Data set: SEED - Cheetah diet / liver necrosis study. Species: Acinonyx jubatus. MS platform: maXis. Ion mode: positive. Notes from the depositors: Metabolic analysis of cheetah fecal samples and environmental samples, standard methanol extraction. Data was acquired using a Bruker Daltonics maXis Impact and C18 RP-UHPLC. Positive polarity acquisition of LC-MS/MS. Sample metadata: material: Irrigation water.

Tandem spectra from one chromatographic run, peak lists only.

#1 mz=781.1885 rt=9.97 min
Mass, Abund %
223.0642, 7
299.0624, 13
300.0607, 7
355.0705, 15
356.0723, 14
357.0685, 14
360.0287, 6
371.0984, 5
372.1045, 6
781.1888, 100

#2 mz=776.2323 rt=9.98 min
Mass, Abund %
223.0636, 32
281.0523, 22
285.0098, 16
299.0619, 47
355.0697, 100
356.0714, 36
357.0683, 21
359.0302, 24
371.1003, 38
429.0873, 21

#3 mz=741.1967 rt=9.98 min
Mass, Abund %
149.0442, 48
167.0557, 26
221.0838, 25
239.0952, 29
281.0516, 62
299.0614, 100
300.0627, 37
341.0188, 29
359.0297, 55
415.0362, 34

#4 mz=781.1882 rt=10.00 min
Mass, Abund %
223.0630, 10
285.0099, 7
299.0627, 8
355.0686, 17
356.0708, 18
357.0679, 13
371.1009, 7
372.1031, 8
373.0957, 7
781.1871, 100

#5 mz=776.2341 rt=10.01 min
Mass, Abund %
223.0638, 26
281.0506, 25
285.0112, 19
299.0638, 42
355.0704, 100
356.0723, 42
357.0699, 22
359.0284, 36
371.1005, 35
429.0915, 24

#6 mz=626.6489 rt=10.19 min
Mass, Abund %
190.8985, 7
479.9920, 9
540.0126, 6
541.0075, 25
542.0128, 7
559.0172, 12
622.0258, 12
623.0316, 100
624.0319, 87
625.0441, 10

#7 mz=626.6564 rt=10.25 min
Mass, Abund %
190.9016, 6
351.9540, 5
415.9715, 5
541.0104, 12
542.0214, 8
559.0191, 6
622.0247, 7
623.0328, 100
624.0341, 79
625.0378, 17

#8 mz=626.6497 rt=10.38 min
Mass, Abund %
190.9017, 8
393.9691, 7
455.9862, 5
478.9958, 8
541.0130, 18
542.0070, 7
559.0146, 10
623.0346, 100
624.0350, 82
625.0349, 8

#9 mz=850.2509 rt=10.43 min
Mass, Abund %
223.0636, 20
281.0507, 15
285.0092, 15
299.0623, 29
355.0710, 100
356.0705, 34
359.0291, 26
371.1017, 31
372.1025, 18
429.0897, 25

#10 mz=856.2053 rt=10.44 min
Mass, Abund %
223.0638, 10
299.0726, 10
355.0723, 24
356.0716, 29
357.0694, 36
358.0686, 12
361.0235, 13
371.1036, 13
431.0857, 9
856.2080, 100

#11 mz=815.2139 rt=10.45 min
Mass, Abund %
149.0452, 26
167.0557, 19
221.0851, 33
239.0957, 29
281.0533, 20
299.0614, 45
355.0695, 100
356.0714, 31
357.0668, 22
415.0343, 17

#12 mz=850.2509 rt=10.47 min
Mass, Abund %
223.0636, 23
281.0509, 14
285.0103, 18
299.0618, 24
355.0703, 100
356.0728, 46
357.0693, 23
359.0274, 20
371.0996, 36
429.0877, 20

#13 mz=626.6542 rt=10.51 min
Mass, Abund %
394.9673, 5
413.9713, 6
540.0132, 5
541.0094, 21
542.0086, 6
559.0167, 5
622.0273, 6
623.0321, 100
624.0347, 73
625.0359, 9

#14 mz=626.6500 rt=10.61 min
Mass, Abund %
478.9853, 4
541.0083, 16
542.0060, 6
559.0133, 6
560.0264, 4
623.0317, 100
624.0354, 73
625.0344, 7

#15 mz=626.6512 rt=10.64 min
Mass, Abund %
190.9009, 7
191.9067, 6
478.9934, 6
540.0063, 8
541.0142, 12
542.0164, 6
559.0214, 7
623.0347, 100
624.0314, 72
625.0364, 9

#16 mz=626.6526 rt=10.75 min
Mass, Abund %
190.9043, 6
477.0061, 6
477.9950, 8
540.0037, 6
541.0066, 18
542.0193, 8
622.0235, 7
623.0311, 100
624.0320, 68
625.0435, 11

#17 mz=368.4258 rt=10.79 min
Mass, Abund %
368.3860, 12
368.4265, 100

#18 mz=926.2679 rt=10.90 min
Mass, Abund %
223.0650, 20
299.0620, 33
355.0700, 100
356.0725, 44
357.0693, 35
359.0293, 32
371.0998, 49
372.1027, 17
429.0882, 33
445.1240, 16

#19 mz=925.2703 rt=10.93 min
Mass, Abund %
223.0630, 21
281.0516, 21
299.0634, 29
355.0696, 100
356.0695, 37
357.0656, 24
359.0289, 28
371.1000, 53
429.0894, 43
922.0067, 27

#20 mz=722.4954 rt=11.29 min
Mass, Abund %
495.2690, 9
551.3276, 13
607.3896, 13
663.4490, 6
664.4547, 5
685.4347, 100
686.4399, 32

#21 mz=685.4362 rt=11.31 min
Mass, Abund %
685.2576, 1
685.4360, 100

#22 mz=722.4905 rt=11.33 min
Mass, Abund %
495.2667, 16
551.3281, 13
552.3334, 5
607.3898, 10
608.3920, 5
663.4554, 10
685.4374, 100
686.4377, 28

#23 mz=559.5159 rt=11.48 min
Mass, Abund %
557.4089, 5
559.5163, 100

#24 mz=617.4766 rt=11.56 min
Mass, Abund %
393.9646, 5
477.9872, 6
540.0037, 26
558.0146, 11
559.5172, 100
560.5203, 44
615.5821, 10

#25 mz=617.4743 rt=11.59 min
Mass, Abund %
393.9741, 6
413.9824, 7
475.9971, 9
477.9878, 11
540.0045, 33
558.0167, 7
559.5183, 100
560.5214, 43
561.5226, 10
615.5847, 11

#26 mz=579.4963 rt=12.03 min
Mass, Abund %
577.3878, 4
579.4957, 100

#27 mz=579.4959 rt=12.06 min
Mass, Abund %
80.9461, 6
216.9257, 4
577.3795, 6
579.4950, 100
